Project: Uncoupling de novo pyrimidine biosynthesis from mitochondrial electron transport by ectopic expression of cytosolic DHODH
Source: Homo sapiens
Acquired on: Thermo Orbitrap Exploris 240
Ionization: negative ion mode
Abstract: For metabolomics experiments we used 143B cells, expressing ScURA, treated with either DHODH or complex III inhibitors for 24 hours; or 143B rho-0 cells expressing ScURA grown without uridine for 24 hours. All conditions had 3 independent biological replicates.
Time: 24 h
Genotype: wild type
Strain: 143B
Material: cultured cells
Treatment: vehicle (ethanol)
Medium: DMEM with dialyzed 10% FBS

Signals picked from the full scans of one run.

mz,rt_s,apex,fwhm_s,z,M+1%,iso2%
320.244,434,2.5e5,11,-,-,-
187.061,434,2.5e5,11,-,-,-
217.017,434,1.9e5,6,-,-,-
407.989,434,1.8e5,11,-,-,-
196.065,434,1.7e5,6,-,-,-
318.980,434,1.6e5,9,-,-,-
328.169,434,1.5e5,11,-,-,-
178.977,434,1.3e5,15,-,-,-
217.023,435,1.3e6,7,-,-,-
549.175,435,1.2e6,7,1,23,42
162.982,435,1.0e6,7,-,-,-
216.034,435,7.2e5,8,-,-,-
165.041,435,5.2e5,7,-,-,-
217.021,435,3.3e5,6,-,-,-
318.042,435,3.2e5,7,-,-,-
178.072,435,3.1e5,9,-,-,-
329.006,435,2.7e5,5,-,-,-
167.837,435,2.4e5,4,-,-,-
199.804,435,2.4e5,6,-,-,-
294.064,435,1.9e5,7,-,-,-
88.004,436,1.5e6,32,-,-,-
350.030,436,7.1e5,7,-,-,-
237.124,436,7.0e5,36,-,-,-
352.027,436,4.6e5,7,-,-,-
245.043,436,3.9e5,9,-,-,-
806.277,436,3.3e5,7,-,-,-
105.019,436,3.0e5,9,-,-,-
145.051,436,3.0e5,28,-,-,-
84.991,436,2.9e5,22,-,-,-
159.066,436,2.3e5,16,-,-,-
187.098,436,2.2e5,18,-,-,-
362.969,436,1.9e5,16,-,-,-
132.868,436,1.3e5,16,-,-,-
298.114,437,1.3e6,6,-,-,-
87.009,437,1.1e6,25,-,-,-
729.238,437,6.4e5,6,-,-,-
607.133,437,5.6e5,7,-,-,-
609.131,437,3.1e5,8,-,-,-
226.864,437,3.0e5,14,-,-,-
731.235,437,2.8e5,5,-,-,-
258.982,437,2.7e5,4,-,-,-
530.094,437,2.5e5,6,-,-,-
269.212,438,7.9e5,24,-,-,-
231.099,438,7.6e5,6,-,-,-
131.035,438,6.9e5,36,-,-,-
460.106,438,6.8e5,7,2,42,-
161.057,438,5.1e5,7,-,-,-
227.202,438,5.1e5,44,-,-,-
307.115,438,5.0e5,7,-,-,-
588.658,438,3.2e5,4,-,-,-
78.959,438,1.8e5,16,-,-,-
319.091,438,1.4e5,5,-,-,-
256.095,439,9.3e5,6,-,-,-
129.056,439,6.6e5,80,-,-,-
253.217,439,4.8e5,28,-,-,-
197.022,439,4.8e5,7,-,-,-
72.993,439,3.1e5,43,-,-,-
417.187,439,2.9e5,15,-,-,-
354.072,439,2.4e5,6,-,-,-
249.109,439,1.9e5,7,-,-,-
165.019,440,6.9e5,5,-,-,-
436.158,440,5.9e5,7,-,-,-
171.103,440,5.2e5,33,-,-,-
277.033,440,3.8e5,10,-,-,-
241.217,440,3.6e5,23,-,-,-
349.071,440,2.7e5,10,-,-,-
316.116,440,2.4e5,7,-,-,-
199.098,440,1.8e5,8,-,-,-
550.138,440,1.7e5,7,-,-,-
114.056,440,1.5e5,10,-,-,-
128.997,440,1.3e5,11,-,-,-
113.024,441,1.8e6,6,-,-,-
381.109,441,9.8e5,7,-,-,-
282.065,441,8.5e5,13,-,-,-
166.054,441,5.6e5,40,-,-,-
85.029,441,5.1e5,5,-,-,-
328.116,441,5.1e5,6,-,-,-
293.010,441,4.9e5,6,-,-,-
181.966,441,2.9e5,5,-,-,-
421.586,441,2.6e5,11,-,-,-
168.043,441,2.2e5,15,-,-,-
125.024,441,2.1e5,14,-,-,-
241.181,441,1.2e5,6,-,-,-
75.009,442,1.4e6,12,-,-,-
60.999,442,5.3e5,5,-,-,-
157.087,442,3.5e5,43,-,-,-
348.106,442,3.1e5,7,-,-,-
99.009,442,2.7e5,33,-,-,-
83.014,442,2.1e5,21,-,-,-
116.072,442,2.0e5,26,-,-,-
295.007,442,1.6e5,6,-,-,-
102.056,442,1.3e5,7,-,-,-
359.119,443,9.2e5,8,1,18,-
165.019,443,7.0e5,6,-,-,-
304.071,443,4.1e5,6,-,-,-
171.066,443,2.3e5,53,-,-,-
843.168,443,1.4e5,8,-,-,-
113.024,444,2.0e6,8,-,-,-
143.035,444,8.5e5,14,-,-,-
366.108,444,7.3e5,16,1,27,-
174.957,444,6.8e5,17,-,-,-
547.168,444,4.8e5,12,-,-,-
143.071,444,3.7e5,12,-,-,-
149.046,444,3.2e5,10,-,-,-
126.003,444,2.7e5,5,-,-,-
185.082,444,2.5e5,26,-,-,-
127.051,444,2.4e5,5,-,-,-
720.060,444,2.3e5,5,-,-,-
239.065,444,2.1e5,6,-,-,-
194.046,444,1.7e5,7,-,-,-
121.029,444,1.6e5,10,-,-,-
195.811,445,1.6e6,6,-,-,-
431.091,445,1.4e6,6,-,-,-
161.046,445,1.1e6,22,-,-,-
243.027,445,1.1e6,8,-,-,-
134.895,445,1.0e6,4,-,-,-
402.164,445,7.0e5,9,-,-,-
278.981,445,5.9e5,6,-,-,-
85.030,445,5.4e5,11,-,-,-
188.068,445,5.3e5,10,-,-,-
383.099,445,4.0e5,7,-,-,-
698.078,445,3.6e5,15,-,-,-
73.567,445,1.4e5,6,-,-,-
249.055,445,1.4e5,14,-,-,-
142.051,445,9.5e4,5,-,-,-
119.035,445,7.7e5,14,-,-,-
170.997,445,3.5e5,11,-,-,-
205.018,445,3.0e5,6,-,-,-
285.271,445,2.2e5,38,-,-,-
95.014,445,2.2e5,14,-,-,-
147.030,445,2.1e5,7,-,-,-
101.024,446,2.1e6,9,-,-,-
203.020,446,7.0e5,9,-,-,-
185.118,446,4.5e5,19,-,-,-
242.052,446,4.4e5,12,-,-,-
686.099,446,3.9e5,8,-,-,-
563.179,446,3.2e5,13,-,-,-
199.134,446,2.7e5,24,-,-,-
457.167,446,2.5e5,7,-,-,-
309.109,446,2.2e5,15,-,-,-
241.012,446,2.2e5,6,-,-,-
73.030,447,6.9e5,77,-,-,-
842.165,447,5.5e5,7,-,-,-
257.240,447,4.3e5,23,-,-,-
257.078,447,2.9e5,7,-,-,-
508.121,447,2.1e5,6,-,-,-
403.102,447,1.5e5,9,-,-,-
306.067,448,7.1e5,6,-,-,-
356.149,448,4.1e5,16,-,-,-
331.555,448,3.8e5,7,-,-,-
481.164,448,2.4e5,9,-,-,-
87.045,448,2.2e5,29,-,-,-
273.092,448,1.7e5,6,-,-,-
305.064,448,1.6e5,5,-,-,-
326.123,448,1.5e5,8,-,-,-
76.519,449,4.1e5,9,-,-,-
496.109,449,2.9e5,12,-,-,-
636.146,449,2.5e5,12,-,-,-
657.124,449,1.8e5,8,-,-,-
73.791,449,1.7e5,6,-,-,-
329.087,449,1.5e5,8,-,-,-
115.040,450,6.5e5,32,-,-,-
60.986,450,5.5e5,10,-,-,-
297.243,450,3.3e5,27,-,-,-
404.053,450,2.9e5,9,-,-,-
482.040,450,2.1e5,5,-,-,-
288.066,451,3.2e5,30,-,-,-
269.249,451,2.5e5,20,-,-,-
254.078,451,2.0e5,5,-,-,-
147.068,451,1.5e5,9,-,-,-
307.074,452,1.1e6,30,-,-,-
321.087,452,8.7e5,28,-,-,-
635.142,452,8.2e5,12,-,-,-
433.103,452,7.1e5,9,-,-,-
145.065,452,5.3e5,10,-,-,-
508.065,452,3.5e5,11,-,-,-
517.164,452,2.6e5,14,-,-,-
185.155,452,2.0e5,50,-,-,-
114.020,452,1.9e5,18,-,-,-
272.089,453,1.0e6,28,-,-,-
167.044,453,6.5e5,14,-,-,-
199.170,453,6.3e5,55,-,-,-
281.249,453,4.1e5,26,-,-,-
60.009,453,2.4e5,28,-,-,-
361.995,453,2.0e5,7,-,-,-
495.115,453,1.8e5,6,-,-,-
146.059,454,1.0e6,11,-,-,-
389.113,454,2.3e5,14,-,-,-
109.041,454,2.1e5,12,-,-,-
493.119,455,3.8e5,8,-,-,-
183.036,455,2.6e5,8,-,-,-
291.131,456,2.1e6,8,-,-,-
347.050,456,2.5e5,5,-,-,-
228.099,456,1.8e5,10,-,-,-
808.171,457,1.6e6,8,1,28,-
346.055,457,4.9e5,8,-,-,-
181.039,457,4.2e5,13,-,-,-
166.994,457,2.0e5,7,-,-,-
354.061,457,1.7e5,7,-,-,-
319.027,457,1.4e6,8,-,-,-
306.065,457,7.0e5,20,-,-,-
95.980,457,5.6e5,15,-,-,-
99.045,457,2.6e5,18,-,-,-
487.178,457,2.1e5,17,-,-,-
73.567,457,2.0e5,12,-,-,-
102.020,457,1.7e5,7,-,-,-
540.053,458,1.6e6,13,1,19,-
76.970,458,1.0e6,14,-,-,-
830.153,458,2.2e5,17,-,-,-
96.009,458,2.0e5,23,-,-,-
131.046,459,1.2e6,12,-,-,-
314.097,459,8.2e5,7,-,-,-
306.088,459,7.9e5,15,-,-,-
194.906,459,7.0e5,5,-,-,-
172.958,459,5.2e5,5,-,-,-
295.094,459,4.0e5,10,-,-,-
208.935,459,1.6e5,7,-,-,-
320.011,460,3.2e5,6,-,-,-
165.041,460,2.2e5,17,-,-,-
254.078,460,1.8e5,11,-,-,-
131.071,460,1.8e5,9,-,-,-
328.128,461,1.1e6,8,-,-,-
614.163,461,6.1e5,22,-,-,-
121.041,461,6.1e5,25,-,-,-
76.520,461,3.9e5,12,-,-,-
809.154,461,2.8e5,7,-,-,-
112.999,461,2.0e5,9,-,-,-
271.228,461,1.9e5,34,-,-,-
306.041,461,1.7e5,8,-,-,-
97.973,461,1.7e5,7,-,-,-
86.025,461,1.2e5,13,-,-,-
306.067,462,6.5e5,13,-,-,-
218.067,462,5.8e5,8,-,-,-
96.977,462,4.5e5,12,-,-,-
296.942,462,3.9e5,15,-,-,-
146.042,462,2.7e5,12,-,-,-
213.150,462,1.9e5,41,-,-,-
113.036,462,1.8e5,9,-,-,-
130.087,462,1.8e5,19,-,-,-
326.109,462,1.6e5,7,-,-,-
182.059,463,2.1e6,5,-,-,-
475.111,463,3.0e5,20,-,-,-
434.087,463,3.0e5,17,-,-,-
306.058,463,2.6e5,13,-,-,-
184.961,463,1.1e5,6,-,-,-
152.535,464,1.2e6,21,2,31,-
797.229,464,4.3e5,11,-,-,-
190.061,464,3.1e5,21,-,-,-
243.062,464,2.8e5,7,-,-,-
257.078,464,2.7e5,10,-,-,-
615.156,464,2.6e5,13,-,-,-
468.129,464,2.1e5,17,-,-,-
341.108,465,3.2e5,10,-,-,-
309.084,465,1.8e5,10,-,-,-
273.092,465,1.2e5,6,-,-,-
304.061,467,1.7e6,15,-,-,-
171.139,467,5.7e5,53,-,-,-
82.030,467,3.4e5,19,-,-,-
672.208,467,2.9e5,8,-,-,-
308.066,467,1.6e5,10,-,-,-
489.142,468,1.8e6,17,1,23,-
191.020,468,3.0e5,8,-,-,-
61.005,468,2.7e5,17,-,-,-
95.962,468,1.5e5,6,-,-,-
61.011,468,1.5e5,9,-,-,-
89.043,468,1.5e5,15,-,-,-
213.186,468,1.4e5,10,-,-,-
68.996,469,2.4e5,7,-,-,-
173.046,469,1.3e5,14,-,-,-
796.226,470,1.2e6,12,-,-,-
306.088,470,6.7e5,5,-,-,-
72.993,470,1.4e5,12,-,-,-
99.045,470,1.4e5,11,-,-,-
102.020,470,1.3e5,7,-,-,-
170.046,471,6.6e5,23,-,-,-
145.051,471,2.2e5,5,-,-,-
305.064,471,2.2e5,12,-,-,-
231.062,472,1.7e6,16,-,-,-
521.132,472,8.4e5,7,-,-,-
302.099,472,3.8e5,19,-,-,-
488.161,472,3.8e5,11,-,-,-
100.986,472,1.3e5,7,-,-,-
658.177,472,3.0e5,11,-,-,-
100.040,472,2.4e5,23,-,-,-
87.045,472,1.8e5,7,-,-,-
199.097,472,1.2e5,8,-,-,-
511.124,473,2.7e5,16,-,-,-
60.999,474,6.2e5,7,-,-,-
243.062,474,3.4e5,9,-,-,-
704.198,474,3.1e5,9,-,-,-
819.261,474,3.0e5,19,-,-,-
544.167,474,1.8e5,6,-,-,-
357.133,474,1.7e5,6,-,-,-
315.081,475,1.3e6,11,-,-,-
98.025,475,6.4e5,122,-,-,-
131.071,475,1.8e5,24,-,-,-
187.098,475,1.6e5,6,-,-,-
383.083,475,1.6e5,5,-,-,-
61.012,475,1.2e5,8,-,-,-
261.073,476,1.2e6,9,-,-,-
397.114,476,4.6e5,9,-,-,-
293.099,476,2.9e5,7,-,-,-
116.072,476,2.0e5,8,-,-,-
102.056,477,1.7e6,12,-,-,-
476.164,477,7.2e5,7,-,-,-
146.049,477,6.1e5,9,-,-,-
681.213,477,2.8e5,10,-,-,-
185.082,477,2.2e5,21,-,-,-
349.018,477,1.4e5,8,-,-,-
182.964,478,5.1e5,60,-,-,-
168.028,478,4.6e5,18,-,-,-
498.146,478,2.5e5,12,-,-,-
727.233,478,2.4e5,5,-,-,-
199.134,478,2.1e5,18,-,-,-
78.959,479,2.0e6,5,-,-,-
226.864,479,4.0e5,12,-,-,-
86.025,479,1.5e5,8,-,-,-
512.177,479,1.5e5,10,-,-,-
102.020,479,1.1e5,12,-,-,-
659.231,480,1.1e6,9,1,33,-
146.051,480,3.1e5,8,-,-,-
269.248,480,2.1e5,28,-,-,-
806.284,480,1.9e5,6,-,-,-
267.072,480,1.6e5,6,-,-,-
218.035,481,9.3e5,11,-,-,-
695.244,481,6.7e5,7,-,-,-
122.985,481,6.7e5,12,-,-,-
842.297,481,5.5e5,7,-,-,-
82.030,481,3.5e5,14,-,-,-
184.961,481,2.3e5,6,-,-,-
88.040,482,9.8e5,16,-,-,-
80.965,482,5.3e5,71,-,-,-
110.985,482,3.1e5,15,-,-,-
878.310,482,2.4e5,6,-,-,-
191.020,482,2.1e5,17,-,-,-
89.043,482,2.0e5,33,-,-,-
152.012,482,1.8e5,6,-,-,-
168.043,483,1.2e6,11,-,-,-
427.125,483,5.7e5,7,-,-,-
156.030,483,4.7e5,18,-,-,-
220.032,483,4.0e5,14,-,-,-
95.962,483,3.3e5,7,-,-,-
280.036,484,9.4e5,9,-,-,-
365.124,484,3.9e5,5,-,-,-
293.176,484,1.7e5,7,-,-,-
114.020,484,1.0e6,19,-,-,-
548.190,484,4.0e5,6,-,-,-
239.140,484,2.9e5,64,-,-,-
167.035,484,1.9e5,12,-,-,-
687.273,484,1.7e5,6,-,-,-
357.154,485,5.1e5,8,-,-,-
115.004,485,4.9e5,20,-,-,-
175.038,485,2.4e5,25,-,-,-
351.093,485,2.2e5,8,-,-,-
343.090,485,2.1e5,12,-,-,-
96.009,485,2.0e5,8,-,-,-
468.129,486,2.2e5,9,-,-,-
130.051,487,9.4e5,18,-,-,-
60.995,487,7.8e5,5,-,-,-
60.999,487,7.8e5,8,-,-,-
349.183,487,2.7e5,6,-,-,-
315.096,487,2.3e5,12,-,-,-
131.083,488,1.2e6,10,-,-,-
68.996,488,2.4e5,10,-,-,-
112.040,488,1.9e5,9,-,-,-
789.140,489,1.0e6,11,-,-,-
67.342,489,9.3e5,4,-,-,-
134.895,490,3.8e5,5,-,-,-
516.204,490,3.7e5,4,-,-,-
100.040,490,1.5e5,10,-,-,-
116.072,490,1.4e5,6,-,-,-
273.038,491,5.3e5,9,-,-,-
811.122,491,3.3e5,7,-,-,-
516.157,491,2.5e5,5,-,-,-
196.070,491,2.2e5,5,-,-,-
72.993,491,1.6e5,14,-,-,-
343.123,491,1.6e5,8,-,-,-
237.134,491,1.3e5,7,-,-,-
291.083,492,3.9e5,11,-,-,-
301.065,492,1.8e5,7,-,-,-
300.049,493,1.9e6,12,-,-,-
151.520,493,3.3e5,4,-,-,-
130.087,493,2.0e5,20,-,-,-
128.997,493,1.4e5,21,-,-,-
790.143,494,3.3e5,8,-,-,-
320.987,494,2.2e5,10,-,-,-
287.050,494,1.9e5,8,-,-,-
534.068,495,2.8e5,12,-,-,-
285.271,495,2.0e5,10,-,-,-
151.520,496,4.2e5,6,-,-,-
795.031,496,2.4e5,8,-,-,-
60.999,497,7.0e5,5,-,-,-
205.960,497,6.2e5,14,-,-,-
634.034,497,4.5e5,5,-,-,-
207.956,497,3.6e5,11,-,-,-
185.082,497,2.0e5,11,-,-,-
157.051,497,1.5e5,6,-,-,-
68.996,497,1.4e5,5,-,-,-
474.146,498,4.6e5,13,-,-,-
134.047,498,3.9e5,17,-,-,-
